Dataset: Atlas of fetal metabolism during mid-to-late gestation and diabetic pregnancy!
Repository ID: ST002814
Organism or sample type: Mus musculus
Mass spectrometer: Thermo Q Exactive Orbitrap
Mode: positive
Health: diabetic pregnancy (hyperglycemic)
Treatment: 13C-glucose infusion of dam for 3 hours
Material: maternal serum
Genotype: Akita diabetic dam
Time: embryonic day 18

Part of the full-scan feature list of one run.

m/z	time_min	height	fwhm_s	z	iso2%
406.886	19.17	1.3e4	293	-	-
236.998	19.17	6.3e3	255	-	-
242.157	19.17	6.2e3	308	-	-
522.821	19.17	5.1e3	171	-	-
112.076	19.17	4.9e3	133	-	-
150.026	19.17	4.5e3	149	-	-
203.071	19.17	4.3e3	46	-	-
656.807	19.17	4.2e3	29	-	-
212.059	19.22	3.8e4	53	-	-
162.070	19.22	1.3e4	325	-	-
203.052	19.22	1.1e4	258	-	-
115.081	19.22	8.5e3	46	-	-
139.050	19.22	7.6e3	322	-	-
405.198	19.22	6.0e3	167	-	-
101.071	19.22	5.1e3	205	-	-
241.085	19.22	4.5e3	57	-	-
116.107	19.22	4.4e3	114	-	-
131.106	19.22	4.4e3	121	-	-
445.164	19.22	4.3e3	36	-	-
384.904	19.28	9.3e3	296	-	-
476.851	19.28	5.4e3	199	-	-
300.200	19.28	4.8e3	97	-	-
296.925	19.34	3.8e4	300	-	-
306.927	19.34	8.0e3	293	-	-
468.853	19.34	5.2e3	93	-	-
216.159	19.34	4.4e3	50	-	-
114.077	19.40	2.5e5	50	-	-
202.068	19.40	2.8e4	289	-	-
375.902	19.40	6.5e3	271	-	-
177.085	19.40	4.5e3	53	-	-
239.013	19.40	4.4e3	170	-	-
554.811	19.46	5.2e3	268	-	-
213.184	19.46	4.6e3	39	-	-
212.014	19.52	3.8e4	96	-	-
276.195	19.52	3.7e4	282	1	-
186.112	19.52	6.8e3	332	-	-
89.071	19.52	6.6e3	301	-	-
235.117	19.52	6.1e3	304	-	-
196.117	19.52	4.8e3	143	-	-
516.856	19.52	4.2e3	29	-	-
119.085	19.52	4.1e3	71	-	-
454.867	19.58	7.6e3	265	-	-
147.101	19.58	5.2e3	322	-	-
240.170	19.58	3.8e3	57	-	-
208.089	19.58	3.8e3	35	-	-
212.108	19.64	1.2e4	140	-	-
462.881	19.64	6.7e3	271	-	-
188.091	19.64	5.5e3	300	-	-
252.990	19.64	3.9e3	21	-	-
275.993	19.70	4.2e3	14	-	-
124.039	19.76	4.2e3	39	-	-
690.793	19.76	4.1e3	46	-	-
212.061	19.81	4.0e4	63	-	-
117.091	19.81	5.0e3	315	-	-
374.902	19.87	4.2e4	292	-	-
212.129	19.87	3.9e4	39	-	-
418.891	19.87	3.7e4	296	1	-
76.040	19.87	2.5e4	327	-	-
220.924	19.87	1.1e4	292	-	-
222.945	19.87	1.1e4	296	-	-
360.901	19.87	9.8e3	269	-	-
133.097	19.87	7.2e3	297	-	-
144.043	19.87	7.0e3	305	-	-
148.096	19.87	6.6e3	322	-	-
191.027	19.87	5.1e3	28	-	-
141.127	19.87	4.9e3	161	-	-
585.989	19.87	4.8e3	92	-	-
161.050	19.87	4.4e3	107	-	-
176.128	19.87	4.1e3	42	-	-
126.052	19.93	1.7e4	289	-	-
221.016	19.93	9.5e3	300	-	-
118.050	19.93	5.3e3	254	-	-
335.156	19.93	4.8e3	128	-	-
218.935	19.93	4.3e3	88	-	-
376.937	19.93	4.2e3	57	-	-
154.086	19.93	3.5e3	21	-	-
95.061	19.99	4.6e3	166	-	-
122.096	19.99	4.2e3	78	-	-
212.081	20.05	1.3e4	181	-	-
458.884	20.05	8.0e3	292	-	-
308.090	20.05	6.1e3	261	-	-
151.086	20.05	4.3e3	28	-	-
180.101	20.11	4.6e3	95	-	-
200.164	20.11	4.0e3	18	-	-
212.075	20.17	9.9e3	25	-	-
275.977	20.17	7.5e3	285	-	-
134.081	20.17	5.8e3	325	-	-
206.102	20.17	4.2e3	14	-	-
203.006	20.17	3.9e3	57	-	-
212.117	20.23	9.7e3	42	-	-
117.139	20.23	4.5e3	21	-	-
212.174	20.35	3.4e4	21	-	-
212.136	20.35	1.2e4	81	-	-
212.108	20.35	1.1e4	143	-	-
223.979	20.35	7.1e3	275	-	-
225.122	20.35	4.8e3	49	-	-
171.088	20.35	4.7e3	71	-	-
445.163	20.35	4.3e3	49	-	-
656.806	20.40	4.1e3	88	-	-
516.855	20.46	5.0e3	151	-	-
212.126	20.52	3.6e4	39	-	-
313.954	20.52	8.0e3	260	-	-
379.898	20.52	6.0e3	239	-	-
191.110	20.52	6.0e3	311	-	-
338.893	20.52	5.4e3	237	-	-
212.177	20.58	4.6e4	116	-	-
690.793	20.58	4.6e3	21	-	-
187.107	20.58	4.5e3	25	-	-
212.063	20.64	3.0e4	32	-	-
151.086	20.64	3.7e3	28	-	-
198.016	20.69	5.5e3	218	-	-
161.096	20.69	4.4e3	92	-	-
177.085	20.69	3.9e3	50	-	-
171.172	20.76	5.8e3	85	-	-
198.000	20.81	4.8e4	293	-	-
219.982	20.81	4.7e4	296	-	-
277.956	20.81	2.0e4	267	-	-
278.927	20.81	7.6e3	287	-	-
277.968	20.81	7.1e3	229	-	-
253.966	20.81	5.4e3	197	-	-
347.965	20.81	5.4e3	182	-	-
161.050	20.81	4.0e3	60	-	-
274.943	20.87	3.0e4	289	-	-
120.023	20.87	1.8e4	318	-	-
199.980	20.87	1.5e4	268	-	-
271.142	20.87	1.5e4	46	-	-
102.013	20.87	7.8e3	315	-	-
91.054	20.87	4.1e3	42	-	-
200.164	20.87	3.8e3	39	-	-
108.081	20.93	4.6e3	239	-	-
174.076	20.93	3.6e3	42	-	-
257.152	21.05	4.8e4	299	-	-
447.924	21.05	4.2e3	70	-	-
294.024	21.11	1.2e4	264	-	-
142.005	21.17	2.5e4	307	-	-
300.922	21.17	1.9e4	289	-	-
538.837	21.17	1.3e4	264	-	-
280.983	21.17	6.7e3	278	-	-
247.982	21.17	6.2e3	214	-	-
139.075	21.17	4.9e3	315	-	-
116.107	21.17	4.8e3	53	-	-
336.951	21.17	4.5e3	119	-	-
351.936	21.23	6.2e4	281	-	-
212.129	21.23	3.9e4	32	-	-
212.080	21.23	1.3e4	14	-	-
199.996	21.23	8.5e3	268	-	-
316.990	21.23	6.0e3	268	-	-
511.900	21.23	4.9e3	133	-	-
536.163	21.23	4.6e3	35	-	-
275.992	21.23	4.4e3	85	-	-
274.993	21.29	4.7e4	267	-	-
174.000	21.29	4.4e4	278	-	-
348.977	21.29	6.1e3	221	-	-
118.072	21.29	5.1e3	109	-	-
313.933	21.29	5.1e3	210	-	-
298.958	21.29	4.9e3	80	-	-
258.156	21.29	4.9e3	133	-	-
254.063	21.29	4.6e3	123	-	-
101.060	21.29	4.5e3	46	-	-
285.199	21.29	4.4e3	53	-	-
376.937	21.29	4.0e3	49	-	-
218.935	21.29	3.4e3	28	-	-
180.002	21.34	1.1e4	268	-	-
240.047	21.34	8.8e3	290	-	-
188.024	21.34	5.4e3	94	-	-
125.096	21.34	4.5e3	171	-	-
250.993	21.40	7.1e4	264	-	-
257.966	21.40	1.1e4	271	-	-
232.164	21.40	5.5e3	74	-	-
572.824	21.40	5.4e3	239	-	-
252.977	21.40	4.0e3	28	-	-
347.980	21.46	1.0e4	210	-	-
331.943	21.46	7.1e3	243	-	-
405.198	21.46	4.8e3	38	-	-
462.855	21.46	4.1e3	70	-	-
216.159	21.46	3.9e3	133	-	-
119.039	21.52	1.3e5	325	-	-
197.016	21.52	1.1e5	293	-	-
188.175	21.52	5.8e4	105	-	-
233.967	21.52	3.1e4	267	-	-
163.029	21.52	2.2e4	315	-	-
155.990	21.52	9.8e3	286	-	-
251.992	21.52	7.9e3	253	-	-
150.076	21.52	7.1e3	328	-	-
321.912	21.52	5.6e3	258	-	-
288.195	21.52	4.5e3	88	-	-
212.080	21.58	1.5e4	21	-	-
275.942	21.58	6.7e3	264	-	-
117.102	21.58	6.2e3	325	-	-
466.926	21.58	4.3e3	28	-	-
100.039	21.58	4.3e3	38	-	-
656.806	21.58	4.0e3	39	-	-
212.126	21.63	3.8e4	28	-	-
145.018	21.63	2.1e4	318	-	-
171.171	21.63	5.1e3	53	-	-
203.006	21.63	4.4e3	31	-	-
139.029	21.70	1.2e4	196	-	-
161.092	21.70	4.7e3	59	-	-
118.052	21.70	4.1e3	74	-	-
284.294	21.70	4.1e3	52	-	-
